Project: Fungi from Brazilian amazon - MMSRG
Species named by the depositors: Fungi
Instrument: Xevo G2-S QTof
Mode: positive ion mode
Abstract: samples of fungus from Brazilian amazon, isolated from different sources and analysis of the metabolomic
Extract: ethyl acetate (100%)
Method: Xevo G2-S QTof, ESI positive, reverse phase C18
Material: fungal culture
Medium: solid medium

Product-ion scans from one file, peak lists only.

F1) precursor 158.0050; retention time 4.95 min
111.0223	100
102.0365	98
110.0222	97
120.0265	97
130.0099	94
102.0144	79
106.9939	69
158.0055	58
125.9883	57
128.9530	21

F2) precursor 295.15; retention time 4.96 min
295.1488	100
120.0825	10
267.1542	8
257.0999	6
277.1157	3
120.0893	2
137.0280	2
279.1796	2
277.1054	2
231.1104	2

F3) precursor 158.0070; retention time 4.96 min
102.0373	100
110.0237	76
111.0235	62
120.0279	60
102.0154	52
130.0125	52
125.9911	33
112.0193	30
106.9956	28
128.9547	24
